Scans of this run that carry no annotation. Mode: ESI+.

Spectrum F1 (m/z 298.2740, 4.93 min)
67.0548: 42 | 69.0704: 43 | 79.0546: 24 | 81.0703: 57 | 83.0859: 22 | 93.0702: 32 | 95.0858: 65 | 121.1010: 22 | 250.2530: 37 | 280.2633: 100

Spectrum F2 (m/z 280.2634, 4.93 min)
55.0548: 25 | 67.0548: 49 | 69.0704: 37 | 79.0546: 24 | 81.0703: 59 | 83.0860: 29 | 93.0702: 26 | 95.0858: 62 | 109.1014: 25 | 280.2631: 100

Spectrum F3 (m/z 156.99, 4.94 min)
72.9376: 3 | 74.9380: 32 | 78.9975: 4 | 92.9484: 11 | 97.0078: 9 | 106.9921: 25 | 110.0714: 3 | 115.9641: 100 | 125.0025: 32 | 133.9745: 20

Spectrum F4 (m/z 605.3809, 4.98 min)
213.1245: 4 | 271.1664: 17 | 286.1898: 29 | 287.1937: 2 | 299.1612: 100 | 300.1651: 9 | 304.1987: 2 | 313.1765: 10 | 314.1844: 19 | 315.1913: 4

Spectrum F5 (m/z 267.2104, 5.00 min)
157.1011: 10 | 159.1166: 12 | 169.1009: 11 | 171.1165: 11 | 173.1323: 11 | 183.1165: 16 | 197.1322: 20 | 211.1480: 36 | 225.1635: 14 | 267.2104: 100

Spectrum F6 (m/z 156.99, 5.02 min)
74.9381: 31 | 78.9976: 4 | 92.9485: 9 | 97.0079: 9 | 106.9922: 23 | 110.0715: 3 | 115.9643: 100 | 125.0026: 30 | 133.9747: 21 | 142.0777: 3

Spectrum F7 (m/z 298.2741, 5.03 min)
67.0549: 54 | 69.0705: 48 | 79.0548: 33 | 81.0705: 72 | 83.0859: 30 | 93.0704: 29 | 95.0859: 57 | 250.2531: 30 | 262.2531: 30 | 280.2634: 100

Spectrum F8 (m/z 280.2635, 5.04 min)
55.0549: 31 | 67.0548: 55 | 69.0704: 52 | 79.0547: 25 | 81.0704: 66 | 83.0860: 35 | 93.0702: 32 | 95.0859: 65 | 109.1015: 27 | 280.2633: 100

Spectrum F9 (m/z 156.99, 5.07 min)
72.9377: 2 | 74.9380: 31 | 78.9975: 3 | 92.9484: 11 | 97.0079: 8 | 106.9922: 21 | 110.0715: 3 | 115.9642: 100 | 125.0025: 27 | 133.9746: 21

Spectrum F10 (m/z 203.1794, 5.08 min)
81.0704: 30 | 95.0858: 58 | 105.0701: 40 | 107.0857: 37 | 109.1014: 45 | 119.0856: 36 | 133.1011: 48 | 147.1166: 91 | 161.1322: 36 | 203.1793: 100

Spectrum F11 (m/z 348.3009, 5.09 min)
60.0562: 27 | 69.0704: 69 | 72.0561: 97 | 81.0703: 100 | 93.0702: 17 | 95.0859: 29 | 135.1167: 17 | 194.1651: 40 | 212.1756: 96 | 348.3002: 21

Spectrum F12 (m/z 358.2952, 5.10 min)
60.0450: 100 | 64.0964: 9 | 67.0547: 9 | 69.0704: 9 | 74.0606: 10 | 81.0704: 12 | 95.0858: 14 | 102.0552: 24 | 262.2522: 12 | 280.2622: 11

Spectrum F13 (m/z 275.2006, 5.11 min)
81.0704: 41 | 91.0546: 32 | 93.0702: 33 | 95.0858: 35 | 105.0701: 50 | 107.0859: 31 | 119.0857: 45 | 133.1012: 47 | 147.1168: 55 | 275.2004: 100

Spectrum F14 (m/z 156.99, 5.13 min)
72.9377: 2 | 74.9380: 32 | 78.9974: 3 | 92.9484: 10 | 97.0079: 7 | 106.9921: 19 | 110.0715: 2 | 115.9642: 100 | 125.0025: 26 | 133.9745: 21

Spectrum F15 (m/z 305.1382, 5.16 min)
175.0750: 7 | 219.1376: 11 | 241.1223: 10 | 243.1376: 24 | 257.0803: 13 | 261.1481: 34 | 269.1167: 32 | 272.1033: 7 | 287.1273: 100 | 288.1305: 11

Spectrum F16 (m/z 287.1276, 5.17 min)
173.0960: 14 | 188.0829: 16 | 201.0906: 24 | 213.1272: 29 | 241.1220: 43 | 243.1377: 30 | 257.0804: 89 | 269.1168: 78 | 272.1037: 16 | 287.1274: 100

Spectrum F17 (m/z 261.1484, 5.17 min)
173.0959: 29 | 175.0752: 100 | 190.0985: 31 | 191.1065: 27 | 191.1427: 28 | 201.0908: 28 | 201.1270: 33 | 219.1376: 79 | 243.1376: 78 | 261.1502: 70

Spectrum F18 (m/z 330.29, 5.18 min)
56.0502: 4 | 60.0450: 14 | 74.0606: 100 | 75.0638: 21 | 76.0644: 2 | 81.0703: 2 | 93.0702: 2 | 95.0858: 2 | 281.2666: 2 | 330.2904: 3

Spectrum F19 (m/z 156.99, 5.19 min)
74.9381: 31 | 78.9975: 4 | 92.9485: 10 | 97.0080: 8 | 106.9922: 20 | 110.0715: 2 | 115.9643: 100 | 116.9728: 2 | 125.0026: 26 | 133.9746: 20

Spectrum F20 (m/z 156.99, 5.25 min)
74.9382: 30 | 78.9977: 3 | 92.9486: 10 | 97.0081: 6 | 106.9924: 17 | 115.9644: 100 | 125.0028: 21 | 133.9749: 20

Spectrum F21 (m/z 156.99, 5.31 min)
74.9381: 30 | 78.9975: 3 | 92.9484: 11 | 97.0079: 6 | 106.9922: 16 | 110.0714: 2 | 115.9642: 100 | 125.0026: 22 | 133.9746: 20

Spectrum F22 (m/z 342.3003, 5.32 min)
60.0450: 100 | 67.0547: 9 | 69.0705: 7 | 81.0704: 12 | 83.0860: 6 | 88.0761: 66 | 95.0858: 12 | 109.1013: 8 | 280.2632: 15 | 298.2741: 8

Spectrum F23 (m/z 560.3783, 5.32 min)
376.2246: 1 | 391.2684: 2 | 419.2996: 1 | 461.3476: 2 | 532.3831: 15 | 533.3870: 3 | 542.3671: 1 | 560.3781: 100

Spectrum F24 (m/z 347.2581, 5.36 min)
81.0704: 58 | 95.0859: 50 | 107.0857: 47 | 121.1013: 36 | 133.1012: 50 | 139.1116: 100 | 149.1323: 63 | 151.1116: 57 | 269.2262: 65 | 347.2571: 39

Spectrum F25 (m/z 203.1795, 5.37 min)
95.0859: 55 | 105.0702: 30 | 107.0858: 36 | 109.1014: 39 | 119.0857: 29 | 121.1013: 23 | 133.1012: 26 | 147.1168: 45 | 161.1325: 21 | 203.1794: 100

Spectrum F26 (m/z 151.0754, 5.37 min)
79.0547: 8 | 91.0546: 2 | 95.0859: 2 | 105.0702: 100 | 106.0734: 5 | 107.0857: 2 | 123.0806: 2 | 133.0648: 16 | 151.0753: 9

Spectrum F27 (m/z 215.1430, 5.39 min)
105.0702: 19 | 131.0855: 26 | 145.1012: 41 | 155.0854: 16 | 159.0804: 18 | 159.1169: 23 | 173.0961: 17 | 187.1480: 42 | 197.1324: 32 | 215.1430: 100

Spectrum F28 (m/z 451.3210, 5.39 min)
119.0857: 94 | 133.1011: 73 | 135.0804: 100 | 147.1167: 44 | 175.1117: 48 | 175.1481: 56 | 187.1480: 73 | 189.1635: 62 | 201.1636: 91 | 203.1430: 67

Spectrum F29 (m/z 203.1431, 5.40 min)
95.0858: 24 | 105.0701: 22 | 109.1013: 15 | 119.0856: 15 | 133.1012: 17 | 143.0854: 71 | 147.1167: 23 | 157.1011: 24 | 185.1323: 32 | 203.1429: 100

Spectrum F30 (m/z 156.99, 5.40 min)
74.9381: 32 | 78.9975: 3 | 92.9485: 11 | 97.0079: 6 | 106.9922: 15 | 115.9642: 100 | 125.0026: 19 | 133.9746: 21 | 142.0773: 2

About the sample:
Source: Euphorbiaceae
Instrument: Q-Exactive Plus
Preparation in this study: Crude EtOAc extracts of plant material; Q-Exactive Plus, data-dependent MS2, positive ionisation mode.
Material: plant crude extract
Extract: ethyl acetate
Setting: New Caledonia
Method: Q-Exactive Plus, ddMS2, positive mode
Dataset: New Caledonian Euphorbiaceae part1
